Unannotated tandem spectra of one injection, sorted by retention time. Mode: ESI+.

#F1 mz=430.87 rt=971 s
332.8955   20
325.9803   3
234.9179   90
178.8740   15
176.8764   17
170.0958   3
136.9406   100

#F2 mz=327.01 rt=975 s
251.0005   19
174.9929   42
98.9850   100
55.0291   3

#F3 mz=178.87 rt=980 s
178.8740   100
88.0224   11
70.9307   1

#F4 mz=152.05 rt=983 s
152.0479   100
88.0621   2
85.0473   2
59.0741   23
58.0663   14

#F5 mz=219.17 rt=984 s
205.1594   12
204.2563   12
203.1431   12
188.7953   9
139.9065   11
136.9408   100
97.0957   8

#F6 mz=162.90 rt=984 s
162.9002   100
105.0343   64
85.0290   7
64.0689   5

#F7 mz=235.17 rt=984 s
235.1698   100
179.1068   4
160.9021   9
153.0263   2
149.0126   3
136.9407   27
108.8778   2
105.9910   2
102.1144   2
85.0815   2
57.9722   2
57.0711   3

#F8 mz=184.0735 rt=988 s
184.0740   100
125.0004   13
86.0974   26
60.0819   6

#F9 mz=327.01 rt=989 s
251.0009   12
174.9929   31
98.9850   100

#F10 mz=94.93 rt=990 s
94.9304   100
80.8922   6
68.0508   18
67.0553   6
54.0350   5

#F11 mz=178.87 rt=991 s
178.8739   100
112.0471   3
88.0225   38

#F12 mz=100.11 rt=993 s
100.1129   20
83.0865   67
69.0345   3
59.0615   100
58.0299   6
56.9658   4
55.0554   29

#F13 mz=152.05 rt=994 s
152.0478   100
149.9359   1
134.0607   2
59.0740   22
58.0661   15

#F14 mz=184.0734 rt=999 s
184.0739   100
125.0003   13
86.0973   27
60.0818   6

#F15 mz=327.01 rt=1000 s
251.0013   17
174.9928   47
98.9849   100

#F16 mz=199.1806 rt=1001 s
199.1812   60
175.9861   8
111.1174   11
100.0765   31
74.0974   100
69.0709   11

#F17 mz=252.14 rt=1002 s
162.9645   23
132.1022   13
104.1078   69
98.9850   100
78.0247   5
69.0347   6
59.0502   11
52.0725   4

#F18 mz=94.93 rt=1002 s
94.9304   100
68.0505   30
67.0552   18
65.0148   15
54.0348   17

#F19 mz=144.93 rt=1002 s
144.9279   100
139.0189   7
121.9666   40
100.0761   7
97.0296   5
62.9595   4
62.0235   4

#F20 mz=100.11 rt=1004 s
100.1127   17
83.0864   66
69.0345   4
60.0455   5
59.0615   100
58.0297   4
56.9659   5
55.0554   27

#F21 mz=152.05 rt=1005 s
152.0477   100
84.9577   2
59.0741   19
58.0662   18

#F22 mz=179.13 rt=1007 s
179.1292   56
88.0224   41
85.0658   17
84.0818   100

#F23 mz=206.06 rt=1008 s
150.0266   15
149.0239   70
146.9823   100
142.0354   9
116.0535   23
86.0973   14
57.0709   9

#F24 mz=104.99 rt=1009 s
97.9669   14
93.9936   14
88.0766   75
87.0452   18
70.0766   14
70.0662   74
60.0818   100
58.0663   25
52.9664   14

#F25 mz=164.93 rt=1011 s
164.9308   96
160.0461   24
153.0766   4
143.0367   5
142.0354   100
137.9407   4
137.0291   5
124.0249   8
119.0197   31
90.9269   3
62.9826   15
54.0116   3

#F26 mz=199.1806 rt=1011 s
199.1813   71
179.1291   3
175.9861   10
111.1176   16
100.0764   36
74.0974   100
69.0708   11

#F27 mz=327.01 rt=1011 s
251.0009   12
174.9927   46
98.9849   100

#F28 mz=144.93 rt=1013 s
144.9280   100
121.9669   11
104.8810   2
69.0877   2
62.9828   22
62.9302   2

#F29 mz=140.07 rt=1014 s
140.0686   100
134.9971   33
116.9865   42
114.0896   4
98.9761   39
74.0974   49
56.9658   3

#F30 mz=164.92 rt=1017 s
164.9209   100
162.9722   2
142.0355   36
119.0197   15
107.9576   3
63.9339   2
62.9829   17
58.9152   3
52.9517   2

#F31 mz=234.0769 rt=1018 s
234.0775   80
193.1314   4
144.9936   100
128.9540   72
112.0740   27
104.8743   3
88.0224   5

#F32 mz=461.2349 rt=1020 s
461.2361   16
380.2361   9
379.2327   100
320.1589   13

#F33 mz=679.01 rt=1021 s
515.0097   32
433.0058   20
351.0027   7
268.9992   100
186.9959   50
128.9542   3
104.9930   15

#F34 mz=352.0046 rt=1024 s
270.0029   9
268.9993   57
268.9183   3
187.9993   10
186.9960   100
128.9543   3
105.9963   3
104.9930   96

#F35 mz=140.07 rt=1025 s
140.0686   100
134.9968   13
116.9866   15
114.0892   5
98.9844   2
98.9761   11
74.0974   51

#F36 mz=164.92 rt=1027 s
164.9209   100
142.0355   11
119.0195   3
62.9828   10

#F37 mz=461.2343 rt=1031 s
461.2370   17
380.2350   8
379.2326   100
320.1587   14

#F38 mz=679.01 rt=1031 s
515.0095   30
433.0059   22
351.0020   7
268.9991   100
186.9959   50
104.9929   16

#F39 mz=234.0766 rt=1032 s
234.0776   84
193.1318   7
144.9934   100
132.8378   5
128.9541   36
112.0739   35
87.9007   4
86.8641   4

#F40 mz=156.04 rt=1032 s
156.0424   100
130.0633   11
76.8857   2
74.0974   15

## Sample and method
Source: Microbacterium_sp
MS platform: Q Exactive
Preparation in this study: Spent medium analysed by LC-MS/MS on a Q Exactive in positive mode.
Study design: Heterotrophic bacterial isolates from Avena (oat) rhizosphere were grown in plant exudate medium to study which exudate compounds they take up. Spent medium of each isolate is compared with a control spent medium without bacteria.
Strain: URHA0036
Method: Q Exactive, positive mode, LC-MS/MS
Material: spent medium
Treatment: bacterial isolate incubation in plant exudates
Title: Avena isolates exudates uptake
Tags: Avena, isolates, exudates, uptake
Accession: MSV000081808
